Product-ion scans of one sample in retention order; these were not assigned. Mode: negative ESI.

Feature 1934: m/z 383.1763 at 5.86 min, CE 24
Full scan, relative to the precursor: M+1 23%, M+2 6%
59.0126 100
153.0220 16
271.1936 18
323.1538 38

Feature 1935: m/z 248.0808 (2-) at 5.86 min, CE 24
52.5790 15
77.1544 16
106.9954 20
108.7576 19
119.9035 17
141.0164 22
141.8207 18
190.6448 20
248.0804 100
337.0818 21

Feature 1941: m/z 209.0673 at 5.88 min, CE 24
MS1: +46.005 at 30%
102.9555 38
119.9615 86
174.8595 44
176.8583 69
177.8594 49
188.0959 36
209.0674 100

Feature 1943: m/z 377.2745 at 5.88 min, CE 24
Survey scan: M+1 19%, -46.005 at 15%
75.0152 83
90.8739 87
98.0484 82
103.0337 90
128.0819 86
207.8685 93
225.7814 91
289.1266 100

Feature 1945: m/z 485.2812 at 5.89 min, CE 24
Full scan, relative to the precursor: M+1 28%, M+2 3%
56.9762 9
59.0571 10
92.0737 14
268.1259 12
289.7230 14
368.7506 13
485.2809 100

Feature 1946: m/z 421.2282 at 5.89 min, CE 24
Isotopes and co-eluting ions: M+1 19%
59.0122 14
61.9670 17
80.9639 100
159.9906 17

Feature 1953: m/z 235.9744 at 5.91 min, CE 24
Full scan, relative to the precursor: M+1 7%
59.0125 100
191.9831 9

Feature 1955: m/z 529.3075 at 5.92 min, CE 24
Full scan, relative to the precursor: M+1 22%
72.9556 28
125.0175 33
215.0736 33
223.0041 37
302.9168 41
529.3077 100

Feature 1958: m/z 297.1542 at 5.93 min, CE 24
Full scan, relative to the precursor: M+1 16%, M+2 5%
144.1820 3
242.1049 3
249.3123 3
297.1537 100

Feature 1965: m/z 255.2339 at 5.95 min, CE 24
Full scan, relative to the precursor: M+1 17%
253.2179 2
255.2335 100

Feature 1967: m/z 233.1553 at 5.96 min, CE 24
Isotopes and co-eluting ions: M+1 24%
59.0126 12
82.1022 5
106.9370 5
158.9319 6
190.1119 6
233.1549 100

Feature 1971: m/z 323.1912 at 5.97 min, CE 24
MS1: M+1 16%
51.4170 14
98.5327 14
181.4276 17
187.4662 15
198.7530 14
323.1909 100

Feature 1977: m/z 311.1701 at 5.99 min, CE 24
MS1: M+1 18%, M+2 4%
59.0125 1
74.9672 1
91.8820 1
96.9996 1
181.0749 1
183.0121 2
219.1785 1
311.1696 100

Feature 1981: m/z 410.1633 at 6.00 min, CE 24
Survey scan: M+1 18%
61.9871 21
157.0161 18
251.0291 21
325.1845 100
326.1892 36
343.3020 17
350.7175 18
354.2714 18

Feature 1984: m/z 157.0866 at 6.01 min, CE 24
59.0125 11
85.0647 5
98.9378 6
99.9245 9
100.9324 28
113.0962 9
113.9251 17
115.9196 100
116.9274 5
157.0861 22

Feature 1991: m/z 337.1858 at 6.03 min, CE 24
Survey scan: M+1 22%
63.6319 13
74.4700 13
99.3594 15
104.3819 13
112.3770 14
337.1859 100

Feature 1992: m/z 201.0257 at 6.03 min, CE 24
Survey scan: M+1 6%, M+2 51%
59.0125 22
116.9275 21
199.1328 8
199.1703 100
201.0255 6

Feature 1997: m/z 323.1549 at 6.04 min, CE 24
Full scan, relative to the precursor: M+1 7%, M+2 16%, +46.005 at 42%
59.6677 30
61.6931 26
65.2531 25
89.3638 32
144.9336 36
196.7417 37
213.5419 35
230.2312 31
323.1575 100

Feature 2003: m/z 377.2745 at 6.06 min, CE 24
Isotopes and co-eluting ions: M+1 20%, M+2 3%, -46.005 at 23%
59.4575 83
62.6971 69
63.4490 68
330.4862 100

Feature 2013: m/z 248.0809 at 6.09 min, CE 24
104.8861 18
229.0890 20
248.0801 100

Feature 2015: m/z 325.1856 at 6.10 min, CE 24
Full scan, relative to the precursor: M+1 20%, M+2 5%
183.0112 2
325.1851 100

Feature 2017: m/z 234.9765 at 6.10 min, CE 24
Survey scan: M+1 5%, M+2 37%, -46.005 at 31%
59.0125 100
191.9836 7
207.9525 5
233.1552 5

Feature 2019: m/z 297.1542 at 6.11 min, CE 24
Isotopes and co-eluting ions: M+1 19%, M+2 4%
61.9871 3
108.0059 3
144.8992 2
158.9403 2
266.0229 3
297.1537 100

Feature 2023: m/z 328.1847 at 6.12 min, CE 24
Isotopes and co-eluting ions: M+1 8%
326.1885 100
328.1849 10

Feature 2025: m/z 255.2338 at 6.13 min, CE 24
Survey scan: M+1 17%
253.2175 2
255.2335 100

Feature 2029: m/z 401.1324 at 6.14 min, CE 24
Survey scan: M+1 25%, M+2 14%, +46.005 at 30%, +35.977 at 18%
50.9188 27
146.0083 30
269.0356 100
270.0365 38
373.4405 36

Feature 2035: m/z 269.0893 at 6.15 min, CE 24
59.0126 100
101.9138 21
267.2330 27

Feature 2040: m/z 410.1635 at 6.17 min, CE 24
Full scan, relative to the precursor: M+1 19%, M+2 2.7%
61.9869 10
88.0985 8
92.0745 11
93.1130 8
148.8609 8
246.0697 8
311.1687 11
325.1855 100
326.1883 38
410.1624 12

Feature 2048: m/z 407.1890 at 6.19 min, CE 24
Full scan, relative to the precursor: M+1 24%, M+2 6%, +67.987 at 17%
56.9332 9
158.8599 12
249.0619 12
261.7750 11
325.1851 100
326.1870 21
335.1363 11
364.3877 12

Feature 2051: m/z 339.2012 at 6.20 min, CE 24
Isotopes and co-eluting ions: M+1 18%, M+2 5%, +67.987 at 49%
136.8397 5
198.9399 6
249.8138 6
337.1843 11
339.2009 100

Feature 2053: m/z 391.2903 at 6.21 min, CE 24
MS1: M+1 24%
59.0125 100

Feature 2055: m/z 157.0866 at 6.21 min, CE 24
57.9743 6
59.0124 13
98.9383 4
100.9325 28
113.0960 8
113.9250 24
115.9197 100
116.9276 4
139.0753 6
157.0863 29

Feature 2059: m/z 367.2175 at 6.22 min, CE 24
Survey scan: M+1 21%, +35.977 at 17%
58.5142 16
78.4238 15
81.8972 13
87.4339 17
112.6562 17
163.0195 14
302.3931 17
367.2163 100

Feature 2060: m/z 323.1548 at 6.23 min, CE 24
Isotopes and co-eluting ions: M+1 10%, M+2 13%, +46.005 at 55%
93.0876 30
191.0568 43
273.8255 32
323.1569 100

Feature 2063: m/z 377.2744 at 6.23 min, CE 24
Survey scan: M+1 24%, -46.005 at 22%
62.0860 68
63.7560 61
85.9235 75
87.1295 74
92.0737 81
142.4172 74
222.4201 86
259.3425 80
348.5279 100
373.6022 80

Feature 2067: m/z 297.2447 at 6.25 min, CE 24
60.9625 9
297.2449 100

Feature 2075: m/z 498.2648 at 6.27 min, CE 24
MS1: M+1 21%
72.9379 28
76.0382 34
78.1019 32
129.9468 32
174.0390 34
202.0550 36
257.2285 46
301.2190 100
302.2232 41
470.6936 40

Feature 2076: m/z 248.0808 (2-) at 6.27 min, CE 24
60.9257 12
89.2721 13
230.9218 13
242.0402 15
248.0807 100
313.1236 13

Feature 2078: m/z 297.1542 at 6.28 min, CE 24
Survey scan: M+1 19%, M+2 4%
57.9413 2
68.8903 2
82.8940 3
92.0735 2
124.0435 3
251.0226 3
253.1390 3
274.8332 3
297.1541 100

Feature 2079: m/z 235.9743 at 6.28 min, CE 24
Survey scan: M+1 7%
59.0125 100
191.9834 5

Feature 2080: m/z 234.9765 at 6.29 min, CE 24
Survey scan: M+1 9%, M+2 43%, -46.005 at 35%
59.0125 100
191.9839 7
207.9523 4

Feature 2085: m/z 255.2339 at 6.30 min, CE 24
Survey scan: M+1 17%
253.2173 2
255.2334 100

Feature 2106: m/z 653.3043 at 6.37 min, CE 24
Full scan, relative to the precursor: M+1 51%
61.9870 18
78.2464 14
78.9577 21
79.7169 16
184.4222 16
653.3019 100

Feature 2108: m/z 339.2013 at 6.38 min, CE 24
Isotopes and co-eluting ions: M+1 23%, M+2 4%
70.1033 1
79.8711 1
88.0782 1
161.8790 1
183.0126 2
256.9900 1
339.2009 100

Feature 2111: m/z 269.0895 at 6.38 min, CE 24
59.0125 100
170.9552 20
176.0553 20
213.1470 21
267.2352 29

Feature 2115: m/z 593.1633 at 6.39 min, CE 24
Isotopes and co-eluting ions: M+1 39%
57.0456 26
92.0763 54
101.9168 24
235.9872 28
334.2813 29
433.3769 26
593.1609 100

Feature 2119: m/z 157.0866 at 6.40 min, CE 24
57.9743 5
59.0124 10
98.9383 6
100.9324 27
113.0958 6
113.9254 20
115.9197 100
116.9272 5
157.0867 24

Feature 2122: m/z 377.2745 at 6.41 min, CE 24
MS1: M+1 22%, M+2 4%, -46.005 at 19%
52.0484 69
54.0717 68
65.8839 78
116.0008 95
331.1286 100
374.3909 87

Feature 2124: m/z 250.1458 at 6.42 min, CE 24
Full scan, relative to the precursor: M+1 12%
63.9917 7
248.0817 17
250.1452 100

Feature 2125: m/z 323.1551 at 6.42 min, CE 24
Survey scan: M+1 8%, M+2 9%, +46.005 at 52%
79.9978 37
183.2285 43
191.0569 55
323.1540 100

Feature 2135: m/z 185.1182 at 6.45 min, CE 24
59.0126 12
76.0942 13
115.9196 50
183.0050 19
185.1182 100

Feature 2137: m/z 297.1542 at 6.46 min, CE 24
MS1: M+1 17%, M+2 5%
52.9961 2
66.9632 2
70.0954 3
109.9366 2
124.9657 3
214.8991 3
297.1538 100

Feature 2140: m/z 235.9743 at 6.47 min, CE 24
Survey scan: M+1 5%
59.0125 100
191.9837 5

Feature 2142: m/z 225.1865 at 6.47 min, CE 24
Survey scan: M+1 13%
61.9869 44
88.0111 16
108.0787 18
121.9885 17
125.9252 17
159.0912 21
225.1862 100

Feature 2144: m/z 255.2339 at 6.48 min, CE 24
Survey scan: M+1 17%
253.2188 1
255.2335 100

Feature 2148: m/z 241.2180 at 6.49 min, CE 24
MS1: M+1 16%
59.0123 6
61.9870 5
116.9276 4
129.1572 3
205.9617 3
241.2176 100

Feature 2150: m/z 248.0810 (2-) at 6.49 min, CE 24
50.2758 9
51.0350 10
57.1456 10
58.1522 10
59.0124 12
73.0325 11
99.0589 11
218.5245 13
248.0809 100
356.3853 13

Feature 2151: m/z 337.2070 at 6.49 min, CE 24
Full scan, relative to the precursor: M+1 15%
50.0549 10
125.9481 13
161.9639 17
211.2156 14
337.2094 100

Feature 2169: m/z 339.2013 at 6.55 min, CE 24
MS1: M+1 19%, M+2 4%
81.9659 1
92.0739 1
139.0557 1
337.2076 18
339.2009 100

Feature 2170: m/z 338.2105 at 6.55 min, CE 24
61.9868 16
96.9591 23
123.9829 12
213.8458 13
338.2111 100

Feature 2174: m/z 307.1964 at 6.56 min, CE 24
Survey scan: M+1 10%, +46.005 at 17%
96.9587 13
160.9632 12
184.1233 10
195.9899 11
307.1957 100

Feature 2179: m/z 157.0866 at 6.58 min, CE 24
57.9742 9
59.0124 14
92.0719 6
92.0767 5
98.9379 9
100.9324 29
113.0959 6
113.9255 21
115.9197 100
157.0866 24

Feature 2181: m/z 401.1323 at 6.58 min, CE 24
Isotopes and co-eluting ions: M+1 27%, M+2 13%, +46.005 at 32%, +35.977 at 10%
99.8650 21
116.0765 25
159.0468 24
248.2397 28
269.0347 100
270.0349 40
377.7323 27
378.3089 23
380.1698 27

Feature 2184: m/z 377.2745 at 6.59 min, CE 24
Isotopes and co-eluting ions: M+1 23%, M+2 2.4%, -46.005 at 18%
50.0618 65
52.2725 68
54.1901 100
61.9870 72
92.0734 83
193.6400 81
221.7242 77
231.6499 80

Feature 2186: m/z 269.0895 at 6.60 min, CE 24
52.9150 14
54.9245 16
59.0126 100
73.0658 16
237.8734 19
267.2348 44

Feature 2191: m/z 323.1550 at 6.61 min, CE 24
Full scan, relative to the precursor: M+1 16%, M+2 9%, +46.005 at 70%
60.7192 23
89.5765 21
113.5307 21
126.5965 20
168.6803 22
191.0569 36
241.0895 26
323.1564 100

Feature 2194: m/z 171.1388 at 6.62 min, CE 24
52.9601 7
60.9251 8
83.0238 16
89.0231 24
92.0733 14
125.0967 9
127.1116 21
154.9466 9
169.1225 12
171.1387 100

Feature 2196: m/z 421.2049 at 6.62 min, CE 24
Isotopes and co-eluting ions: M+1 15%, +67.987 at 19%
171.9972 10
333.0852 10
339.2006 100
340.2039 15

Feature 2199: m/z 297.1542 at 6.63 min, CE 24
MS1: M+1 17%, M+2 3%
297.1538 100
297.2126 4
297.2444 29
297.2781 5

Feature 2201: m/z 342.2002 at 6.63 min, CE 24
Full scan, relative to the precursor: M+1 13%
59.0127 9
340.2041 100
342.2007 14

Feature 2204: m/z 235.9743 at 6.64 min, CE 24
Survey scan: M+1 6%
59.0125 100
191.9838 8

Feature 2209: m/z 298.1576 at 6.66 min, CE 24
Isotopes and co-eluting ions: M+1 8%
73.0894 14
81.9865 12
82.9695 13
226.0383 21
298.1566 100

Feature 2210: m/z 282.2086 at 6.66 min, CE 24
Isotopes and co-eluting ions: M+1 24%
61.0384 39
87.8872 42
118.0711 45
162.1365 47
264.1966 60
282.2088 100

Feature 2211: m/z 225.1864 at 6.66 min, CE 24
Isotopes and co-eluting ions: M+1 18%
52.9453 17
61.9869 52
63.0486 18
136.1366 20
225.1864 100

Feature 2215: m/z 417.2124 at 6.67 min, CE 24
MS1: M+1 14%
55.2953 21
69.7227 22
72.6797 20
88.8923 20
89.8018 21
92.1667 23
97.6336 19
138.6349 24
272.2775 25
417.2124 100

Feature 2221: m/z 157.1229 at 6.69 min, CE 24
57.9743 9
59.0124 11
98.9379 7
100.9325 29
113.9251 25
115.9196 100
116.9278 7
157.1228 70

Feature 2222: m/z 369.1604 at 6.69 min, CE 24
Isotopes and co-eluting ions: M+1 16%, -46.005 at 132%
51.5119 72
51.5464 76
51.8609 77
52.7124 70
56.2483 68
88.9183 88
93.1905 93
149.0439 78
157.6135 100
262.3875 97

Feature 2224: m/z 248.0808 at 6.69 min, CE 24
59.0126 13
62.9240 13
170.8603 14
205.2581 15
206.9674 18
210.2156 15
219.8318 19
241.8956 17
248.0800 100

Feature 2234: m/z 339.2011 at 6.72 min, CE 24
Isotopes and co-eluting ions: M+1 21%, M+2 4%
183.0115 1
339.2007 100

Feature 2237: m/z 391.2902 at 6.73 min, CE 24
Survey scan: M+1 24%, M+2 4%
59.0125 100

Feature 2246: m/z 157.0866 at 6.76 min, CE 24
57.9744 5
59.0125 8
98.9382 7
100.9324 33
113.0962 8
113.9249 21
115.9197 100
116.9275 5
157.0864 21

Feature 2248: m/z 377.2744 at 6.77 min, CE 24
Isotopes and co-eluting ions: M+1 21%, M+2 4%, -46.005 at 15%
224.9178 79
256.7119 89
304.7473 93
348.2961 100

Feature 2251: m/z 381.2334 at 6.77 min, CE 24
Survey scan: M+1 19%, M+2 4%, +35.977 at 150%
262.2771 8
287.2484 8
365.1805 9
381.2319 100

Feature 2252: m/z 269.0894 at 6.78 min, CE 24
55.9325 14
59.0125 100
61.9869 18
96.9118 17
184.8749 18
237.8719 31
267.2351 24

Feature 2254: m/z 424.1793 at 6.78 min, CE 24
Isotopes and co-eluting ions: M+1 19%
51.8940 10
60.9730 10
61.9868 13
103.0794 11
339.2022 100
340.2029 35

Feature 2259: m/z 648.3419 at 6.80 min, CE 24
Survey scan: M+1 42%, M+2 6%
59.1781 6
61.9871 100
63.4222 5
75.7904 6
78.5538 6
84.8291 6
98.2633 5
243.7715 7
266.4110 6
301.8160 6

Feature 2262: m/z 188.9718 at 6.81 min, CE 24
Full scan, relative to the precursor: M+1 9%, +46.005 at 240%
121.0279 15
159.0138 19
160.9761 100
188.9719 27

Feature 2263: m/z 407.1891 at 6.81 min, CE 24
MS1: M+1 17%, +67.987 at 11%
91.1087 21
92.0719 27
92.0766 43
164.9296 19
325.1847 35
339.2014 100

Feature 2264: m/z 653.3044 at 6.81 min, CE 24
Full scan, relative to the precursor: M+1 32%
92.0745 23
175.7822 24
408.8993 23
499.4311 23
595.3350 22
642.2901 21
653.3060 100

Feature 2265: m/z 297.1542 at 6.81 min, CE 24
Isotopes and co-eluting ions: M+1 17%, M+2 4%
163.0386 3
176.1838 3
212.1460 3
297.1537 100

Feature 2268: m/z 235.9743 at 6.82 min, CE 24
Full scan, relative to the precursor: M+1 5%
59.0125 100
191.9830 4

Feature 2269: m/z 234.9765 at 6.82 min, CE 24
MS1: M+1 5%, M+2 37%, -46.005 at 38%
59.0125 100
191.9836 8

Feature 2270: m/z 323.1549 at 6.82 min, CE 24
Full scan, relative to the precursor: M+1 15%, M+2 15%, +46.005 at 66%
59.0378 26
158.9269 31
191.0568 36
249.1370 28
278.3022 32
291.8837 32
295.7963 27
323.1566 100

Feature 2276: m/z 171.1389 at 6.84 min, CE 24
59.0126 8
61.9868 14
79.8786 10
88.9243 10
89.0233 22
97.0653 10
127.1118 31
154.9471 13
169.1222 10
171.1385 100

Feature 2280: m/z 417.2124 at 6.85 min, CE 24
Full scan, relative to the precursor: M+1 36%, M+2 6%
171.9243 7
176.9240 9
399.3199 9
417.2128 100

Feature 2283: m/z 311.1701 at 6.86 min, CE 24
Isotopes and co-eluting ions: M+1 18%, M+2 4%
64.8934 1
93.1135 1
95.8931 1
183.0126 1
202.8036 1
311.1696 100

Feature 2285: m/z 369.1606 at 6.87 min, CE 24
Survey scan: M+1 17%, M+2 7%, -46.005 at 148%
54.3332 69
64.5380 66
66.4555 83
70.3504 59
75.3946 89
95.0650 68
126.3364 86
151.6130 76
240.5676 87
365.6860 100

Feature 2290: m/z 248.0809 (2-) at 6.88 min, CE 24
51.8302 11
59.2726 9
60.0472 10
65.5325 13
84.6944 11
165.0720 11
248.0807 100
321.0705 14
347.0856 14
493.2103 13

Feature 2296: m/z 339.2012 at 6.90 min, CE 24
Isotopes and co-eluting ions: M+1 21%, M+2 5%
59.0767 1
72.0184 1
151.1754 1
183.0126 1
216.0098 1
339.2007 100

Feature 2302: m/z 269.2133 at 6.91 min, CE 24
59.0125 63
59.9993 9
91.8637 10
269.2133 100

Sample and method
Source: Homo sapiens
Acquired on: Thermo Q Exactive Orbitrap
Preparation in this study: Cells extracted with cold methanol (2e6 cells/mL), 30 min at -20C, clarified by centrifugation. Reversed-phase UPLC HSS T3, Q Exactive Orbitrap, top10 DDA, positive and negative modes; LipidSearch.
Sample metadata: material: cultured cells; strain: K562; genotype: IFITM3 overexpression; chromatography: Reversed phase; ACQUITY UPLC HSS T3 (150 x 2.1mm,1.8um); group: K562 Oe-IFITM3
Title: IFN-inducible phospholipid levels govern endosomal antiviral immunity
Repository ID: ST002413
